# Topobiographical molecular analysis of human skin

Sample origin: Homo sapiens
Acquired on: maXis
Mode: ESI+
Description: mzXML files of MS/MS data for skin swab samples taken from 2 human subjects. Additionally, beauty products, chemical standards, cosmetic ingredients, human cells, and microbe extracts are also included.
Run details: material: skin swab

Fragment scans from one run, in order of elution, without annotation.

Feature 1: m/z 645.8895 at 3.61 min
102.063/4
105.033/4
123.042/4
133.086/8
142.152/4
149.103/5
166.091/5
254.145/5
265.152/6
295.045/5
305.202/5
317.186/5
337.101/7
365.131/9
430.080/5
438.153/6
481.294/5
535.619/5
598.345/6
632.452/5
634.896/12
635.388/8
637.374/7
638.964/5
642.850/5
643.407/60
643.910/42
645.886/100

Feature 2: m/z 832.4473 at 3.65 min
143.117/10
151.073/6
195.110/10
202.126/6
229.120/8
231.171/8
253.141/7
295.178/6
301.158/7
378.223/6
385.230/6
415.176/7
427.197/7
429.184/6
474.258/6
485.311/7
500.278/9
528.275/11
563.247/6
678.340/6
688.261/6
693.346/9
697.398/9
711.880/6
726.371/6
732.367/6
826.777/6
832.443/100

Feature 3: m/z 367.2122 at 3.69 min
121.067/8
122.097/6
125.068/7
170.003/7
183.104/7
194.084/5
195.097/16
195.135/6
203.062/7
233.198/6
244.191/6
249.141/6
265.145/6
267.155/5
275.116/6
275.197/7
276.214/7
300.038/6
311.222/6
329.136/6
329.219/7
350.233/6
361.677/8
365.134/100
365.194/17

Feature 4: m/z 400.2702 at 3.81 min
79.098/4
95.051/4
95.084/4
103.072/3
119.058/5
129.015/4
143.066/4
144.105/3
145.095/3
185.132/4
192.130/4
193.016/3
201.129/4
215.130/4
221.153/14
222.153/3
233.161/4
243.126/3
244.204/3
251.168/4
272.089/4
317.121/3
323.179/4
355.116/4
371.137/4
397.271/3
398.246/3
400.270/100

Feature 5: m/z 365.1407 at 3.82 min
95.086/4
119.085/4
121.030/4
132.083/5
136.075/4
149.095/4
161.059/4
167.072/4
191.946/4
193.121/4
215.057/4
243.105/3
252.222/4
260.132/5
277.229/5
295.219/4
304.743/4
318.135/4
320.128/4
330.209/5
350.214/5
362.214/5
363.159/4
363.213/10
365.135/100

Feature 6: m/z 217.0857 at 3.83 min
101.061/6
109.097/7
111.113/5
121.099/4
135.117/16
136.119/6
141.012/6
153.127/20
157.980/5
163.115/7
171.140/4
177.091/5
186.110/5
199.134/20
200.142/5
201.112/6
215.086/10
215.123/5
215.149/6
217.083/100

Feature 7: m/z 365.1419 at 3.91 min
108.996/43
141.120/49
162.102/39
167.071/41
180.084/51
181.156/45
182.152/43
195.091/47
221.235/45
243.106/43
249.180/39
265.139/47
289.139/67
307.216/45
311.194/39
334.162/49
363.172/59
363.212/100

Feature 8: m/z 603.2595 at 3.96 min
119.082/7
177.116/8
195.096/10
229.057/8
240.150/8
261.108/42
262.115/9
278.124/8
292.105/9
295.098/8
307.167/9
316.184/10
329.061/7
331.858/12
365.134/100
366.140/38
367.199/11
370.116/8
372.940/8
394.190/8
417.076/9
481.661/9
506.222/9
525.020/8
587.275/8
588.359/10
600.073/8
601.338/10

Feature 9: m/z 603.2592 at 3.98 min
96.068/5
151.061/5
157.104/5
168.100/5
191.068/5
202.123/5
211.113/5
226.127/4
228.125/4
247.101/5
254.138/4
261.108/10
265.136/4
277.183/4
333.109/4
343.181/5
364.193/4
365.135/100
366.140/15
366.201/4
368.221/5
384.247/4
432.102/4
492.546/5
505.788/5
567.325/5
583.277/5
587.269/5

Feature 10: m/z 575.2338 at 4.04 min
105.031/8
111.046/9
131.086/9
150.982/9
168.093/10
171.109/9
218.991/9
219.114/8
261.107/54
262.116/20
303.048/8
303.156/9
334.169/9
335.176/9
336.196/8
337.103/100
338.104/30
339.108/11
354.236/8
358.077/12
396.657/8
415.243/8
454.652/8
519.001/8
548.854/8
558.277/8
572.457/10
573.723/11

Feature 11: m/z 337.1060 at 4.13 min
91.060/8
143.073/8
151.119/8
201.056/6
227.060/6
233.049/7
259.171/6
273.176/7
292.115/7
309.205/7
335.180/6
335.216/6
337.103/100

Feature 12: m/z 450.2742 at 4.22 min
101.063/7
108.029/8
125.096/10
127.077/8
135.040/8
145.064/8
146.095/9
171.101/9
172.101/7
178.092/8
189.062/9
189.114/11
193.127/7
194.114/8
209.122/8
227.127/54
231.141/7
243.148/7
245.138/100
246.140/14
251.124/7
259.200/8
397.224/13
415.234/67
416.237/17
431.264/9
432.226/7
448.067/7

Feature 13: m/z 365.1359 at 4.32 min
88.009/4
97.064/4
117.078/4
120.080/4
123.044/4
125.095/4
147.114/3
166.086/4
183.074/4
217.156/4
219.100/3
221.153/4
223.126/5
237.100/12
249.115/4
318.226/3
327.190/6
329.162/4
331.084/4
331.196/4
345.051/4
345.194/4
362.307/3
363.207/8
365.135/100

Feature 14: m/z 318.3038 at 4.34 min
95.012/7
105.065/7
109.066/7
111.048/7
114.094/9
121.104/7
149.063/8
150.068/8
201.076/7
213.007/7
237.097/7
237.180/7
244.104/7
245.198/7
246.093/8
260.119/13
263.202/6
277.186/7
278.123/7
299.195/7
302.177/7
318.300/100

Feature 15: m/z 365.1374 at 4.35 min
142.978/3
147.000/3
153.093/3
165.970/3
188.158/3
193.085/5
233.137/3
237.100/3
243.097/3
260.119/3
273.212/3
277.219/3
293.129/3
323.156/3
327.181/2
345.187/2
351.380/3
363.212/11
365.136/100

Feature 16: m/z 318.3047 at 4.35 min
91.053/59
95.090/69
103.096/72
143.107/59
150.065/78
151.092/66
161.129/59
186.094/62
221.144/62
223.055/81
245.074/78
260.110/100
261.178/75
263.197/69
264.206/72
277.180/62
278.130/97
291.097/59
291.130/69
301.187/47
309.177/59
310.679/62

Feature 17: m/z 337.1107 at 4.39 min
99.044/54
141.071/71
152.067/71
155.087/89
175.145/69
180.100/63
197.042/71
213.201/63
234.113/71
269.113/74
274.146/63
303.159/57
322.205/57
335.115/100
335.178/40
335.225/49

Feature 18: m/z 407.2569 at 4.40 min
93.045/5
99.080/6
101.027/8
105.035/6
109.978/5
111.043/6
121.039/16
123.042/5
139.049/13
141.095/7
168.111/6
176.163/5
181.049/5
217.147/5
222.897/5
224.134/6
227.128/6
262.114/10
310.115/7
341.129/6
345.228/6
351.212/6
371.239/6
387.238/8
390.247/5
405.208/7
405.242/7
407.255/100

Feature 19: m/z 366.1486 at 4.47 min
169.102/53
203.182/53
211.133/53
223.055/47
224.146/50
243.105/100
245.254/47
249.071/57
255.049/53
265.175/47
305.115/47
308.140/55
331.188/50
347.181/57
350.192/60
363.202/47

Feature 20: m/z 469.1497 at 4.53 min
97.967/7
103.041/7
119.087/6
123.121/6
128.074/7
157.099/7
181.065/7
183.096/7
187.148/7
193.071/7
194.117/6
199.146/7
201.112/7
227.069/7
233.149/8
257.235/8
261.188/7
314.165/6
336.295/7
348.197/7
351.216/6
369.236/7
374.193/7
385.104/7
407.207/7
426.116/7
467.277/9
469.145/100

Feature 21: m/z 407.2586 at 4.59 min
139.050/100
155.102/34
189.106/46
195.116/42
207.108/34
211.029/34
217.089/32
276.125/39
277.093/24
293.210/32
297.176/32
299.690/36
324.711/32
365.133/32
373.227/22
375.209/34
379.162/37
387.214/31
405.276/32

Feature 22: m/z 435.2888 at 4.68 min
95.063/8
98.065/8
106.068/9
121.035/6
125.097/9
139.051/23
193.046/10
233.104/9
248.152/7
259.056/8
272.145/8
334.278/7
353.163/9
389.232/8
396.142/8
399.245/5
401.235/7
417.260/5
418.271/5
419.316/5
421.264/10
433.256/12
435.283/100

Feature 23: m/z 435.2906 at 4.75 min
93.050/3
121.041/5
121.067/4
122.035/4
139.052/10
151.075/4
177.111/4
209.133/3
217.088/4
223.105/4
265.145/3
299.246/4
318.170/4
319.153/4
347.188/4
377.032/4
383.114/4
415.226/7
418.734/5
420.338/4
433.257/12
435.284/100

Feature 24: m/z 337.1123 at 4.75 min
187.110/45
191.134/45
195.118/59
229.159/43
256.254/50
319.203/43
321.085/45
322.169/48
335.218/100

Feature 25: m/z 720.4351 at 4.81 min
115.058/12
133.081/8
260.145/8
271.283/8
288.289/100
289.295/11
294.202/9
323.008/9
344.187/9
354.080/8
357.113/9
360.078/12
361.726/10
370.062/9
373.121/12
383.098/9
385.085/13
388.076/10
403.103/47
404.108/24
407.276/8
417.118/9
418.134/11
433.148/61
434.150/36
494.194/9
661.431/9
664.667/10

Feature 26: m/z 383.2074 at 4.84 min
108.088/6
161.016/6
167.109/6
175.111/6
177.093/6
177.169/6
220.187/6
253.189/6
281.146/7
285.083/5
289.143/5
301.171/6
305.257/7
327.074/6
337.200/5
337.244/6
345.232/6
347.279/4
354.188/6
365.218/7
367.176/6
368.312/6
381.178/11
381.221/4
381.320/6
383.205/100

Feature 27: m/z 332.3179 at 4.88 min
98.983/8
105.035/25
106.038/9
109.100/6
115.079/7
137.964/6
149.059/50
150.068/7
166.093/7
171.138/6
195.010/7
203.131/6
239.177/7
254.995/6
266.241/6
270.177/8
270.275/11
271.280/6
275.161/5
277.206/7
279.229/5
286.115/6
287.179/6
294.269/11
295.229/6
314.045/6
332.315/100

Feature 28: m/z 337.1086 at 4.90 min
121.063/20
179.104/21
189.016/23
260.896/21
267.170/20
321.166/19
335.031/20
335.123/21
335.215/100

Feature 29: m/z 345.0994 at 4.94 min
105.032/14
111.008/3
121.074/4
129.068/3
157.025/3
163.074/42
164.077/7
165.088/3
174.994/4
199.076/4
231.065/5
240.242/4
243.046/3
243.111/4
253.054/7
254.062/5
255.059/7
272.026/4
283.060/5
284.080/6
287.053/4
287.111/3
316.191/3
327.076/7
328.891/3
329.066/4
330.074/6
345.096/100

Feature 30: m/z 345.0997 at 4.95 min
105.035/6
111.081/4
115.058/5
129.122/4
130.039/4
133.083/4
139.057/5
145.069/5
161.063/5
163.078/32
164.079/8
165.093/4
189.035/5
212.047/5
213.047/7
227.070/5
231.062/6
232.073/4
239.233/4
253.045/5
255.070/5
269.047/5
272.033/4
287.052/12
312.070/5
327.079/4
330.071/9
345.097/100
